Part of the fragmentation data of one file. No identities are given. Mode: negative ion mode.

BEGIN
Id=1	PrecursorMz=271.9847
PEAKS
79.9572 | 31 / 80.9651 | 7 /
107.0502 | 86 / 187.0070 | 100
END

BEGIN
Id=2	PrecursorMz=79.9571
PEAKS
51.8255 | 2 / 59.2004 | 2 /
60.9378 | 3 / 69.9882 | 17 /
71.8242 | 3 / 78.2025 | 2 /
79.9572 | 100
END

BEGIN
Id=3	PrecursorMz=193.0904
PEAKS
70.7319 | 18 / 79.9571 | 58 /
164.8948 | 8 / 193.0903 | 100
END

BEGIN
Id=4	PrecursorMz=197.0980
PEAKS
61.9878 | 15 / 70.0438 | 8 /
96.0867 | 11 / 96.9614 | 70 /
112.9563 | 61 / 124.9563 | 16 /
140.9511 | 100 / 152.0763 | 3 /
152.9504 | 10 / 168.9451 | 11 /
197.0963 | 7
END

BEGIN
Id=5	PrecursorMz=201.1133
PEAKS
59.0133 | 100 / 61.9879 | 3 /
70.1019 | 7 / 85.0659 | 6 /
100.9535 | 36 / 116.9484 | 30 /
128.9478 | 5 / 144.9429 | 41 /
156.9429 | 3 / 201.1135 | 13
END

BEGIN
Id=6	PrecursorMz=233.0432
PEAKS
54.9116 | 4 / 72.9926 | 5 /
119.0500 | 16 / 147.0452 | 100 /
165.0556 | 72 / 174.0691 | 4
END

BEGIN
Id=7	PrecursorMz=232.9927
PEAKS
143.9350 | 8 / 151.0400 | 100 /
153.0453 | 8 / 188.9435 | 6 /
232.9945 | 34
END

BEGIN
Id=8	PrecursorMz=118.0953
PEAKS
53.9988 | 6 / 59.0369 | 8 /
100.9256 | 7 / 118.0954 | 100
END

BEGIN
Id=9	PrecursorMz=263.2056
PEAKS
55.9115 | 17 / 90.9111 | 17 /
118.0952 | 100 / 160.1292 | 15 /
200.2548 | 17 / 206.1906 | 17
END

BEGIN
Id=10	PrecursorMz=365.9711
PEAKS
59.8937 | 13 / 61.9880 | 100 /
69.1236 | 14 / 71.8357 | 15 /
76.7779 | 13 / 123.3465 | 13
END

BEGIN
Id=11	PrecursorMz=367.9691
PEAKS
61.9878 | 100 / 88.0121 | 31 /
96.8692 | 29 / 106.1060 | 26 /
108.0168 | 26 / 129.0592 | 28 /
188.7918 | 27 / 247.7652 | 29 /
272.7777 | 27
END

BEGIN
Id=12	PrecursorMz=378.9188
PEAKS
72.0441 | 15 / 92.9280 | 100 /
102.9569 | 79 / 156.0247 | 14 /
176.0440 | 83 / 228.9034 | 15 /
242.2100 | 13 / 244.0319 | 56 /
303.1362 | 14
END

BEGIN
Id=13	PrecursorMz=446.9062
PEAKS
69.0374 | 19 / 146.9615 | 25 /
174.9566 | 100 / 242.9447 | 26
END

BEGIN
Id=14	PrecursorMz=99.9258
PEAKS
56.8383 | 4 / 69.9726 | 4 /
71.8064 | 6 / 72.3281 | 4 /
76.5674 | 4 / 80.3443 | 4 /
99.9258 | 100
END

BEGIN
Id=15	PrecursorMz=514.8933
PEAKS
68.9022 | 37 / 146.9618 | 33 /
174.9565 | 100 / 242.9447 | 29 /
310.9335 | 4
END

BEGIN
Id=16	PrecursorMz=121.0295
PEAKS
52.7120 | 7 / 56.0660 | 7 /
70.1466 | 100 / 74.6770 | 8 /
78.3792 | 6 / 87.9675 | 6 /
102.5363 | 6
END

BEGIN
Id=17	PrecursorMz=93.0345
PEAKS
53.1939 | 4 / 65.0140 | 3 /
69.9052 | 20 / 93.0345 | 100
END

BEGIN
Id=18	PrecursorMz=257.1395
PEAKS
154.9599 | 100 / 181.1273 | 16 /
202.8860 | 19 / 203.1038 | 17 /
224.7622 | 16
END

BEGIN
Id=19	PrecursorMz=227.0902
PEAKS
59.0134 | 79 / 108.9905 | 3 /
159.1026 | 100
END

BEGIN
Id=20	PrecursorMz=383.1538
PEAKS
96.9600 | 100 / 383.1536 | 61
END

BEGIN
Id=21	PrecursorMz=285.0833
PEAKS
107.1174 | 55 / 151.1123 | 58 /
221.0675 | 95 / 239.0774 | 100
END

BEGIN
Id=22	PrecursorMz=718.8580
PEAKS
51.0501 | 4 / 92.9278 | 100 /
94.9249 | 67 / 102.9566 | 7 /
103.0322 | 3 / 150.8867 | 15 /
152.8837 | 9 / 165.1989 | 3 /
208.8445 | 6 / 210.8419 | 8 /
212.8382 | 6 / 266.8025 | 8 /
268.8005 | 23 / 270.7973 | 23 /
620.6997 | 4
END

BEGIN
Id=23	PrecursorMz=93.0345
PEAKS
70.4020 | 16 / 74.3572 | 3 /
77.0210 | 3 / 87.8558 | 3 /
93.0345 | 100
END

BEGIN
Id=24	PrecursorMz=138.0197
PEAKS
108.0217 | 64 / 124.5490 | 5 /
127.9198 | 5 / 138.0195 | 100
END

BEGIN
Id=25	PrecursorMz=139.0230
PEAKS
108.0218 | 2 / 109.0249 | 56 /
139.0232 | 100
END

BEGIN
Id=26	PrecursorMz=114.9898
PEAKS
52.8598 | 3 / 56.5873 | 4 /
66.1903 | 4 / 68.9260 | 100 /
70.0656 | 20 / 70.6360 | 4 /
74.6115 | 4 / 90.3662 | 4 /
91.4604 | 4 / 105.5527 | 3
END

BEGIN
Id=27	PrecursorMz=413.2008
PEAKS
69.5873 | 4 / 79.9572 | 34 /
96.9600 | 100 / 413.2006 | 54
END

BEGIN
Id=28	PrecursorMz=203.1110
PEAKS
58.9416 | 7 / 91.0223 | 14 /
163.1669 | 9 / 174.9179 | 30 /
187.0789 | 49 / 192.9282 | 46 /
203.1112 | 100
END

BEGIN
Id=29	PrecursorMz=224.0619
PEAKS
55.0461 | 4 / 96.9600 | 100 /
224.0620 | 59
END

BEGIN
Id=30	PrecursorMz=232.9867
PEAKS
97.0119 | 100 / 112.9857 | 58
END

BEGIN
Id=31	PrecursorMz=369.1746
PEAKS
96.9600 | 67 / 369.1746 | 100
END

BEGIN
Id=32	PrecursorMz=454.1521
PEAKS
96.9601 | 44 / 369.1746 | 100 /
408.9317 | 11 / 454.1512 | 35
END

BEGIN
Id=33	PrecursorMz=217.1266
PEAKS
61.9881 | 15 / 127.8705 | 54 /
129.8945 | 12 / 129.9064 | 12 /
201.0950 | 24 / 217.1266 | 100
END

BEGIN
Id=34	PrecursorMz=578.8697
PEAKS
92.9283 | 96 / 279.1860 | 98 /
296.1700 | 96 / 354.8955 | 92 /
488.3053 | 100
END

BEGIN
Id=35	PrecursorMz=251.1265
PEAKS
75.0017 | 1 / 76.0029 | 1 /
183.1391 | 21 / 203.1061 | 1 /
212.9162 | 1 / 223.1314 | 21 /
251.1266 | 100
END

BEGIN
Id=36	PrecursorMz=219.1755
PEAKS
130.8888 | 100 / 187.1517 | 27 /
216.9053 | 28 / 219.1757 | 27
END

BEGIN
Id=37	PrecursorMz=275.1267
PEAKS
59.0132 | 6 / 93.0347 | 4 /
140.9182 | 4 / 156.0887 | 3 /
190.9289 | 5 / 201.0906 | 5 /
229.1208 | 5 / 231.1356 | 4 /
275.1264 | 100
END

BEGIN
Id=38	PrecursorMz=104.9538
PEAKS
50.4003 | 15 / 55.3112 | 15 /
57.3420 | 17 / 62.3197 | 19 /
63.8334 | 17 / 66.2571 | 16 /
70.2183 | 100 / 70.8500 | 91 /
71.5461 | 18 / 76.9587 | 38 /
78.0990 | 20 / 83.4082 | 17 /
92.4758 | 16 / 99.2943 | 18
END

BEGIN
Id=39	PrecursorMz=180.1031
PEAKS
83.0248 | 6 / 92.9198 | 100 /
136.9098 | 45 / 150.1099 | 6 /
180.1028 | 12
END

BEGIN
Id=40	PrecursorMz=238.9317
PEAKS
68.9919 | 100 / 69.9997 | 18 /
92.9278 | 8 / 93.9238 | 7 /
96.9216 | 9 / 122.9885 | 6 /
147.1308 | 7
END

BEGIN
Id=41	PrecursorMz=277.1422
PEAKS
65.0517 | 7 / 70.9819 | 7 /
179.1655 | 7 / 244.7570 | 7 /
277.1415 | 100
END

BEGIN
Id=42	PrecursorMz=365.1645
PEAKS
80.9650 | 100 / 365.1644 | 21
END

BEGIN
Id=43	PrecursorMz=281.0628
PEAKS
178.0047 | 3 / 187.0371 | 10 /
191.0129 | 5 / 207.0442 | 6 /
237.1179 | 5 / 245.0245 | 10 /
252.0692 | 13 / 261.0573 | 4 /
265.0318 | 100 / 281.0635 | 41
END

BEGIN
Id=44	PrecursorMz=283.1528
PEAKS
59.0134 | 99 / 69.9848 | 5 /
108.9906 | 8 / 187.0376 | 13 /
215.1654 | 100 / 263.0549 | 7 /
265.1797 | 10 / 267.0290 | 14 /
283.1553 | 3
END

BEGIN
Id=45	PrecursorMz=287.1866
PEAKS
59.0134 | 80 / 68.5518 | 10 /
69.1353 | 100 / 69.5604 | 10 /
74.6393 | 11 / 76.3892 | 10 /
163.7929 | 10 / 250.3679 | 11
END

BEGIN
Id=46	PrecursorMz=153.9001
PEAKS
61.9881 | 100 / 103.9203 | 6 /
123.9023 | 18 / 141.9128 | 14
END

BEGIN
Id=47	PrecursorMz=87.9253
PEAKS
50.6292 | 6 / 71.8492 | 8 /
77.9441 | 6 / 87.9253 | 100
END

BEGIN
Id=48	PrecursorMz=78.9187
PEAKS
50.6006 | 16 / 51.0855 | 16 /
56.2636 | 15 / 69.8934 | 100 /
76.8962 | 14 / 78.9188 | 79
END

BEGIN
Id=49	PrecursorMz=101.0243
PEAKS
55.0184 | 18 / 70.0620 | 100
END

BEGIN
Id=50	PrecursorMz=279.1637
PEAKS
68.9773 | 6 / 69.8969 | 15 /
96.9602 | 64 / 117.0711 | 3 /
206.0739 | 5 / 217.1030 | 5 /
235.1133 | 32 / 250.0639 | 100 /
279.1641 | 49
END

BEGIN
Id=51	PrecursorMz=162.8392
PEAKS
61.9880 | 13 / 69.0905 | 2 /
69.8942 | 1 / 87.9256 | 2 /
162.8394 | 100
END
